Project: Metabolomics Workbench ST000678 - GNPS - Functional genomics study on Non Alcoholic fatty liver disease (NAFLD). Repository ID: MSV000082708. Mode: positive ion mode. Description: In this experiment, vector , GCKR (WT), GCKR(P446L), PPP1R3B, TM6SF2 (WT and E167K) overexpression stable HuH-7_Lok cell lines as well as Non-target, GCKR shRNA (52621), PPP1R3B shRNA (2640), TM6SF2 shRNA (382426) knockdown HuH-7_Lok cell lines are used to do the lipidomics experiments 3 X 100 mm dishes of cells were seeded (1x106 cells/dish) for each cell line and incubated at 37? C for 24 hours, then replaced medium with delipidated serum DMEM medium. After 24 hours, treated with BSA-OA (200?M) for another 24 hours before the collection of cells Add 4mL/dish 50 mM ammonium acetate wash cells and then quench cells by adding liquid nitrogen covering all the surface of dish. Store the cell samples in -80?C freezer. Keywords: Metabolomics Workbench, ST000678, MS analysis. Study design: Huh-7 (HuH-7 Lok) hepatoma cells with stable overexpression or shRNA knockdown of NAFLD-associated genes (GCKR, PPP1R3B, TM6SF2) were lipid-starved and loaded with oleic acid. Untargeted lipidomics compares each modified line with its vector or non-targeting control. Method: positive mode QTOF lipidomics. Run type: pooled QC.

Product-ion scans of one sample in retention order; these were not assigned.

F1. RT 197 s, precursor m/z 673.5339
673.5429=75
638.4598=13
631.5151=9
613.5056=27
613.4813=17
468.3628=2
399.2504=8
395.3203=3
395.2926=5
394.2985=11
393.2953=7
389.2805=2
389.2538=4
367.2846=11
367.2611=4
329.2422=100
315.2248=4
302.1420=3

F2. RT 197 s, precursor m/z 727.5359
727.5371=27
692.4458=4
683.4205=6
667.5162=100
664.4636=6
664.4391=4
664.4209=6
607.5312=4
607.4960=34
492.2697=7
443.2654=25
383.2954=2
383.2515=7
383.2303=2
382.2835=3
329.2484=3
323.2278=21
309.2107=17

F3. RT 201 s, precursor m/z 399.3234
399.3249=100
382.3796=2
382.3341=3
381.3227=28
381.2805=3
363.3123=4
363.2936=6
338.9786=2
338.9540=5
317.1203=12
299.1632=13
256.9593=2
250.0962=4
199.0681=3
193.1894=2
175.0127=9
163.1142=2
59.0627=4

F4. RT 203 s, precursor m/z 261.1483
261.1457=94
219.1234=38
201.0060=22
177.0731=20
160.0372=90
159.9978=25
159.0314=19
141.0078=30
140.0115=18
140.0005=45
99.9811=51
99.9743=10
98.9873=15
98.9751=100

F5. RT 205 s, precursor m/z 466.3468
449.3821=30
449.1006=9
425.3756=14
425.3314=20
425.3186=32
425.1995=23
424.3210=18
408.2905=100
408.2693=13
406.2368=44
365.2199=27
349.2433=8
343.0226=8
324.2255=8
225.0559=10
223.0615=10
133.0874=10
59.0625=95

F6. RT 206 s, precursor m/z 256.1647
256.1670=100
239.1364=98
214.1519=20
214.1069=6
197.0891=10
196.1361=8
173.1260=6
163.0754=73
154.9753=21
127.0857=32
127.0507=5
113.9497=9
105.0320=22
102.0939=6
101.1097=5
89.0577=5
85.0414=7
84.0812=11

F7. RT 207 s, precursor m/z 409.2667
392.2877=100
391.3177=3
349.2411=84
317.2810=11
299.2713=5
280.1632=8
279.1595=7
168.0362=8
167.0322=15
150.0265=47
149.0227=90
136.0412=10
135.1193=3
121.1021=3
113.1324=3
95.0864=4
81.0732=3
71.0864=3

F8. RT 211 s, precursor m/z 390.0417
373.3271=19
372.3167=9
349.2457=15
349.2284=8
349.0628=8
348.9907=6
330.2473=4
279.1613=6
168.0366=5
167.0350=17
150.0258=45
149.0226=100
148.0698=4
129.0532=5
113.1307=4
111.1183=8
71.0878=4
69.0706=5

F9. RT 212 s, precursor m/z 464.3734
464.3690=100
447.1039=13
446.3634=2
431.0900=2
429.0881=34
423.3411=2
423.3094=1
405.2255=2
382.2961=1
343.0078=3
341.0164=16
324.9855=2
223.0621=3
207.0285=2
147.0655=2
88.1128=3
74.0975=41
73.0488=1

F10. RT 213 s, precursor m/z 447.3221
429.0777=5
387.2554=45
364.2011=19
346.1770=9
341.0229=19
165.0969=3
59.0630=100

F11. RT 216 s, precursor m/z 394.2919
377.3363=35
377.3161=30
293.2125=35
282.1624=13
281.1681=26
279.1570=37
195.1314=11
195.1210=14
169.0427=51
169.0293=7
167.0353=37
152.0302=60
151.0256=100
150.0260=91
149.0219=100
88.1115=17
71.0960=26
59.0619=9

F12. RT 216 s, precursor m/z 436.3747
419.3794=9
419.3575=26
419.3140=5
401.3425=16
391.2852=100
383.3377=20
383.3192=8
377.1272=3
365.3185=15
279.1599=22
261.1453=4
217.0506=3
185.1320=4
175.1162=3
167.0337=14
149.0226=75
113.1312=4
71.0890=3

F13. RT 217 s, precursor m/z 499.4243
499.4239=100
482.4255=2
481.4201=3
464.3601=2
439.2731=11
413.2617=4
412.2694=3
381.3149=7
373.9880=2
373.9715=11
372.9667=3
352.1772=2
221.1127=2
220.9668=2
109.0796=2
80.9437=1
59.0631=18

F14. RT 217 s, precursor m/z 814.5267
814.5281=100
796.5860=1
796.5129=13
778.5278=1
778.5004=2
673.5031=11
655.5182=1
655.4872=5
637.4778=4
629.5537=7
462.2911=1
424.3388=2
423.3521=1
414.2640=2
413.2657=2
341.3101=1
339.2877=3
184.0726=3

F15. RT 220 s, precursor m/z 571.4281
571.4241=100
569.6101=2
564.3410=1
563.4227=4
562.9124=26
561.1167=1
547.3522=1
446.0151=1
429.9733=1
428.2667=4
413.2700=17
221.1320=3
203.0417=1
177.1157=5
155.0958=1
133.0872=4
89.0603=3
59.0690=1

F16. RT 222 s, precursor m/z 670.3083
670.3073=22
653.2805=100
597.2175=24
541.1544=8
329.0949=2

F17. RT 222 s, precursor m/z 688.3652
688.3714=100
671.5039=15
671.3434=77
551.2834=54
549.2667=17
503.3092=11
483.3755=15
431.2220=32
413.2201=10
408.3151=11
393.2869=49
392.2916=27
392.2735=11
391.2855=40
280.1628=16
279.1580=16
150.0279=9
149.0232=17

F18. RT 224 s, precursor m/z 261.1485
201.0620=19
159.0278=5
141.0024=31
99.9833=22
99.9788=32
98.9755=100

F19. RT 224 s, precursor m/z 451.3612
434.3211=3
395.2158=3
390.9547=10
279.1547=8
237.1447=39
173.1304=2
173.0831=4
142.1279=8
88.1090=5
71.0868=4
61.0839=3
60.0905=4
60.0825=15
60.0663=26
59.0634=100

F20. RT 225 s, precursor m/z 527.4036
527.4020=100
520.3178=3
518.8929=42
510.4186=2
510.3979=1
510.3740=2
392.7477=1
385.3677=3
384.2463=4
342.3184=1
341.3359=5
205.1180=2
199.1264=2
177.1135=7
133.0832=7
89.0620=5
59.0596=2
57.0705=1

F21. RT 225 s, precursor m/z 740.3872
740.3865=100
722.4780=2
680.2535=6
611.2247=3
599.4734=8
522.2691=1
414.2736=6
304.0944=2
304.0796=2
88.1128=11

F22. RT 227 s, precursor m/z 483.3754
483.3759=100
474.8613=47
466.3548=6
459.2838=4
441.3294=3
423.3213=39
423.2489=3
415.2459=3
405.2724=4
385.3610=3
349.2408=43
340.2092=8
270.2801=13
243.1499=3
177.1127=5
133.0842=7
89.0601=6
57.0731=3

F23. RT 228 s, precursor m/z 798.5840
780.5264=5
739.4642=1
414.2729=4
413.2676=5
408.3105=4
407.3085=1
391.2823=100
279.1588=8
261.1480=3
167.0326=5
149.0223=16
113.1323=2

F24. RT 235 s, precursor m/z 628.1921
628.1937=79
611.1668=6
593.1581=8
445.1182=30
429.0878=16
389.1120=3
371.1004=100
355.0690=83
341.0162=16
297.0808=8
281.0500=17
266.9983=16
241.0726=3
223.0623=24
207.0315=6
149.0439=1
73.0479=2

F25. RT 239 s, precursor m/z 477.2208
477.2183=84
460.2821=4
459.3646=2
435.1685=100
417.1623=8
391.2875=2
379.1103=12
229.0022=51
183.0408=22
177.1229=1
165.0305=10
159.0186=1
149.0221=3
147.0197=3
117.0095=4
86.0725=3
82.9910=1
59.0618=3

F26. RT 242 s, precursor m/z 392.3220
280.1630=10
279.1594=6
262.1532=4
261.1483=2
168.0378=10
167.0343=17
150.0263=67
149.0233=100
122.0320=1
121.0289=3
114.1367=2
113.1335=3
72.0910=2
71.0878=6
57.0731=4

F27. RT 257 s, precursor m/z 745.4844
745.4901=100
728.5367=1
728.4841=3
728.4545=8
727.4948=1
686.4597=5
685.5613=1
685.1849=1
672.4193=1
626.3893=1
562.4625=1
562.4420=1
560.2826=1
510.2881=1
391.2881=1
219.1741=50
184.0779=1
163.1133=2

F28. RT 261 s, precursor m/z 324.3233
324.3258=100
307.1835=1
289.2104=1
289.1528=1
282.1764=2
282.1634=1
279.1594=17
279.0885=2
241.1582=1
241.1287=1
240.1317=1
223.1060=2
205.0846=7
181.0583=1
149.0223=25
86.0983=2
84.0763=1

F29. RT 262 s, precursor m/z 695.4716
695.4803=100
678.4944=3
678.4338=1
651.3343=2
651.2803=2
651.2371=2
639.3105=2
635.1881=1
583.2863=3
583.2548=1
580.5441=39
527.1846=2
416.2736=1
415.2585=3
219.1743=32
184.0661=2
59.0681=2
59.0612=2

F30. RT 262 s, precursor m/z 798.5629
798.5576=100
780.5465=14
739.4624=1
657.5100=3
639.4957=5
638.3771=1
623.5162=1
615.4901=1
515.3813=1
408.3200=1
391.2820=42
339.2881=1
279.1574=4
261.1484=1
184.0724=8
167.0349=2
149.0221=7
113.1300=1

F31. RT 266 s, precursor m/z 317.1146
317.1171=100
282.2467=5
256.9647=15
128.9548=5
102.1287=1
98.9748=2

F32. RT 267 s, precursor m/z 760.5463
743.4843=5
742.5146=100
724.4863=9
619.4810=6
601.4827=78
583.4705=7
575.5126=4
461.3756=3
437.3238=4
393.2908=3
339.2896=17
337.2741=8
311.2557=4
309.2517=3
263.2052=3
220.1728=3
219.1730=11
184.0732=32

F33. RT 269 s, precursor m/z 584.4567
584.4542=100
567.4786=4
567.4493=4
567.4271=1
566.4788=1
549.4924=1
549.4031=1
540.3463=2
524.3143=3
441.3235=14
371.2050=6
339.2755=1
315.1805=3
227.1349=1
177.0913=29
156.0742=3
133.0853=2
133.0616=3

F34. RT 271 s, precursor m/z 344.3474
344.3497=97
327.2036=11
327.1524=4
327.0782=100
327.0115=10
309.2381=6
303.1502=4
284.1779=2
277.2148=6
251.0426=6
251.0004=7
233.0281=2
215.0229=9
174.9913=7
153.0693=6
152.0565=2
98.9847=6
88.1120=2

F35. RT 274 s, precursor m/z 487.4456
487.4505=100
470.3993=4
428.2555=1
427.2492=18
413.2849=1
339.1324=1
302.3043=1
301.1483=2
301.1302=2
209.0823=3
209.0675=1
179.0010=5
97.0769=11
88.1131=2
59.0629=33

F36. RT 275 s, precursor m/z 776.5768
776.5740=100
758.5627=15
742.5547=1
740.5200=1
635.5253=1
617.5110=2
386.3961=4
368.3904=1
185.0748=1
184.0724=11

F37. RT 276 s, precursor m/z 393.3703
393.3725=11
281.1649=12
280.1601=10
279.1602=4
263.1527=5
262.1535=3
169.0369=7
168.0368=12
167.0327=11
151.0280=51
150.0259=87
149.0223=100
123.0287=2
121.0261=4
114.1362=4
113.1354=3
109.1007=6
57.0752=3

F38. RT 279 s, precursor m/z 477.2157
477.2188=10
417.1560=100
415.8368=1
361.0969=23
335.1774=40
305.0320=8
279.1134=20
271.2034=12
243.1760=4
241.0601=3
223.0528=12
215.1389=4
213.1601=2
205.0412=3
159.0765=1
147.1234=2
59.0627=6
57.0731=1

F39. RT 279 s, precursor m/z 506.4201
506.4230=100
489.3254=4
489.3066=21
489.2153=29
433.2502=20
433.1618=23
377.2074=5
377.1867=12
377.0909=5
377.0786=5
321.1365=5
321.1061=5
321.0467=8
147.0311=4
115.0864=2
102.1247=4
88.1130=60
88.0756=2

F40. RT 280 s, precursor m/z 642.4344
642.4326=15
625.4102=18
625.3182=100
569.2779=4
569.2516=6
568.2508=2
513.1965=9
512.2253=4
512.1923=8
505.3484=10
487.3315=5
456.1334=2
385.3007=7
367.2722=2
282.1260=2
239.2395=2
224.0538=2
119.0849=4

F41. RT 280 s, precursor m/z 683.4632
643.2817=2
624.4329=11
623.3144=100
622.3142=19
621.3102=3
567.2559=13
566.2516=5
511.1888=15
510.1863=10
509.1772=2
500.4457=7
455.1258=2
454.1260=2
453.1248=1
336.1771=2
281.1266=1
280.1140=2
279.1157=1

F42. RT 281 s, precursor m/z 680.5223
680.5188=13
678.1907=4
622.3139=6
621.3089=100
565.2450=16
509.1840=18
453.1194=3
335.1739=3
279.1147=2
271.2069=2
184.0717=9
60.0818=2
60.0658=5
59.0629=45

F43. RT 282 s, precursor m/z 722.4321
722.4258=100
720.1141=1
621.3088=54
565.2485=4
509.1837=5
453.1205=1
433.1514=1
335.1762=1
279.1133=1
271.2034=1
184.0713=1
102.1280=26
101.1074=1

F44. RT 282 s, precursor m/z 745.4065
745.3978=100
727.5571=4
727.5074=46
727.4825=17
644.2922=56
643.2903=28
604.5472=10
604.4971=8
586.5051=11
586.4872=21
339.2807=7
339.2694=4
337.2704=31
311.2631=22
247.2024=3
219.1722=3
184.0743=31
125.1064=69

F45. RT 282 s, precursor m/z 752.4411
752.4340=100
734.4542=1
621.3184=1
611.4993=1
611.4796=2
185.0718=1
184.0729=8
132.1371=44
132.1168=3
115.0870=1
86.0973=1

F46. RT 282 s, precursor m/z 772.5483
772.5450=100
770.0786=1
754.5355=14
713.4691=2
631.4903=1
621.3029=1
613.4893=1
589.4749=1
184.0722=11

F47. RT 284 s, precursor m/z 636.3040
621.3114=100
621.2887=14
619.3096=11
565.2405=10
495.4410=19
184.1002=11
184.0801=8
184.0698=10

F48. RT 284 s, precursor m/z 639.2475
622.3125=100
621.3110=9
620.3298=2
566.2505=31
565.2478=9
510.1882=23
509.1847=16
454.1270=9
453.1236=6
398.0648=2
336.1815=8
335.1775=6
280.1185=4
279.1152=5
272.2096=5
271.2061=4
224.0556=3
223.0523=5

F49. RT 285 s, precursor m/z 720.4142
720.4123=100
718.2484=1
702.5742=3
621.3119=6
579.4842=1
565.2512=1
185.0755=2
184.0726=14
100.1127=5

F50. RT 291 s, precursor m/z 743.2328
743.2435=100
725.4930=39
724.5090=3
684.5131=3
684.4924=3
602.4963=43
601.5529=3
601.4828=5
584.4788=14
560.4534=3
560.4348=7
415.2732=2
374.2899=2
340.2840=3
339.2924=4
184.0692=4
123.0918=6
59.0636=8

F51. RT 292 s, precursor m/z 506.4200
506.4200=100
497.8802=1
489.4148=1
489.3712=1
489.3140=4
489.2900=1
471.2171=1
433.2469=3
377.1920=3
377.0867=2
301.1286=2
116.1514=2
88.1129=55
88.0812=1
59.0618=1

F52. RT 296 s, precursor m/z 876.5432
859.7614=4
859.5352=15
859.4915=7
858.6344=5
858.5949=7
818.5863=29
818.5333=3
816.4968=4
605.5417=5
603.5321=40
599.5005=57
598.4941=13
597.4806=6
577.5206=100
576.4882=4
575.4992=6
239.1437=4
184.0711=11

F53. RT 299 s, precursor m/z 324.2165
324.2207=100
307.2487=4
307.1448=9
306.2228=4
282.1882=7
282.1737=1
279.1795=7
279.1584=48
279.0882=9
265.1716=1
223.1081=4
223.1017=2
205.0855=26
154.0758=3
149.0221=60
139.0171=4
86.0973=2
84.0787=3

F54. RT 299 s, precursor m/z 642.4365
642.4383=57
625.5045=2
625.4095=100
625.3142=1
624.5309=1
624.2681=2
607.4940=2
607.4146=3
589.4738=1
519.3628=2
519.3223=5
505.3479=6
501.3165=3
385.3194=2
385.2958=8
129.0538=2
119.0488=2
105.0717=12

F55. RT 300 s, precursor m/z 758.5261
758.5343=100
740.5242=5
740.4849=1
700.5165=2
700.4775=3
699.4587=1
698.5369=11
639.4577=1
617.5344=5
617.5054=15
599.5057=6
599.4835=1
573.5171=2
573.4916=10
515.4751=2
480.4131=1
339.2854=2
184.0746=7

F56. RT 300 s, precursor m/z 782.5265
780.0189=4
764.5422=13
764.5136=34
723.4564=19
697.5261=55
641.5115=100
640.4133=4
638.4476=9
623.4977=27
623.4326=4
599.4627=10
597.4846=63
514.4653=4
355.2915=5
353.2613=7
337.2691=3
311.2485=4
184.0732=16

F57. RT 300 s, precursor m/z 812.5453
812.5495=100
795.5233=31
794.5786=7
777.5013=8
754.5438=3
754.5179=2
753.5524=4
753.4294=2
627.5292=8
623.5096=4
387.2890=20
385.2721=20
361.2733=7
339.2936=3
337.2724=12
313.2714=26
311.2578=22
184.0713=4

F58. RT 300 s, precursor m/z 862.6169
845.5272=44
844.6111=7
827.5192=11
809.5115=3
804.6101=4
804.5583=3
785.4872=2
733.3737=1
673.4944=2
585.4890=18
585.4567=2
520.5098=9
385.2721=88
363.2887=100
363.2147=2
299.2526=1
264.2686=2
184.0770=2

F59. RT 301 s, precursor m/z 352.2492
335.2948=41
294.1425=8
289.2550=6
279.1724=4
271.2341=7
223.1531=8
209.1542=7
145.0988=4
140.0699=4
135.1136=5
125.1020=3
121.0986=6
117.0689=5
95.0875=3
74.0974=100
67.0587=4
59.0620=8

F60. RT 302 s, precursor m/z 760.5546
760.5515=100
758.1126=1
742.5353=38
702.5062=63
701.4216=1
700.5464=1
700.5240=3
698.5612=2
675.5546=2
675.5288=2
619.5301=2
619.5020=2
619.4490=1
601.5182=44
575.4896=2
341.2988=1
339.2857=2
184.0717=16

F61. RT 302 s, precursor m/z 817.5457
817.5444=100
814.9374=1
800.5184=11
744.4542=20
688.3938=40
670.3915=1
632.3310=12
582.3544=2
576.2715=4
526.2899=10
505.2382=1
470.2288=7
364.1867=5
346.1744=2
219.1731=18
203.1422=1
184.0731=2
163.1111=4

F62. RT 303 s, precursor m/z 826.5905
826.5889=100
823.9498=1
809.4907=1
809.4623=1
808.5911=33
768.5071=2
767.5284=1
767.5037=2
667.5140=1
643.5166=5
641.5131=1
641.4899=1
640.4947=1
549.4864=3
419.3026=1
391.2917=1
185.0718=1
184.0725=11

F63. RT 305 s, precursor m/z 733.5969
733.5965=19
675.5424=100
548.4703=1
455.3105=1
184.0729=23

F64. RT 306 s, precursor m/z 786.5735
786.5675=87
768.5530=32
728.5176=100
727.4692=2
645.5225=1
627.5274=1
597.4916=2
522.3584=1
184.0718=21

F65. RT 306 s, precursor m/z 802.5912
802.5818=100
785.5244=1
784.5815=22
768.5437=1
722.5451=5
661.5250=1
644.4099=1
643.5201=3
617.5132=1
585.3467=1
505.3521=1
441.2424=1
363.1080=1
349.2697=1
185.0751=1
184.0716=15

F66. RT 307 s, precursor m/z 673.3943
656.4732=74
522.3584=88
395.3300=76
302.1434=100
184.0727=78
59.0610=22

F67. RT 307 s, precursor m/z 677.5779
659.5402=4
186.0771=17
185.0766=36
184.0731=100
125.0002=3

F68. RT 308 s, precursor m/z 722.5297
722.5301=100
705.4761=4
678.4921=5
664.4795=1
663.4699=4
581.4601=1
468.3840=1
467.3630=1
184.0723=12
133.0880=1
102.1298=1
102.1257=1

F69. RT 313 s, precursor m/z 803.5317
785.5863=18
785.5189=15
644.5092=2
413.2659=100
385.2739=38
339.2895=58
311.2715=1
311.2428=2
301.1483=2
185.0750=4
184.0736=22

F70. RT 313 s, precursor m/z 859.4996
856.7227=6
801.5798=92
800.5773=5
800.5107=4
799.5108=11
799.4709=7
783.5504=8
728.5073=5
723.5408=4
674.5181=5
599.4987=72
521.2092=13
503.1830=100
475.2141=10
457.1990=15
367.1938=10
184.0736=12
59.0634=4

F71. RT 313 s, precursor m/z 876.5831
876.5797=100
859.5312=15
858.6020=2
818.6049=2
603.5330=2
599.5001=90
577.5122=7
339.2884=2
311.2578=2
59.0622=1

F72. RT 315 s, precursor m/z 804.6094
804.6084=100
802.0216=1
787.5531=1
786.6360=1
786.5894=3
786.5365=1
786.4990=1
746.5281=1
704.5266=2
663.4918=1
619.5260=1
414.2690=3
413.2688=3
340.2917=2
339.2933=2
185.0782=1
184.0731=11

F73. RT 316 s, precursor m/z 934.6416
934.6373=100
874.4836=2
861.5659=1
805.5001=3
805.4662=2
749.4272=20
731.4100=8
693.3622=13
675.3551=4
639.4341=1
637.2988=6
619.2858=1
583.3756=2
581.2332=4
563.2242=2
527.3065=8
471.2387=3
415.1761=4

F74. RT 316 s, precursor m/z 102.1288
102.1279=100
84.0832=1
74.0966=1
61.0657=1
60.0828=28
60.0469=42
58.0676=2
57.0691=1
53.0051=2
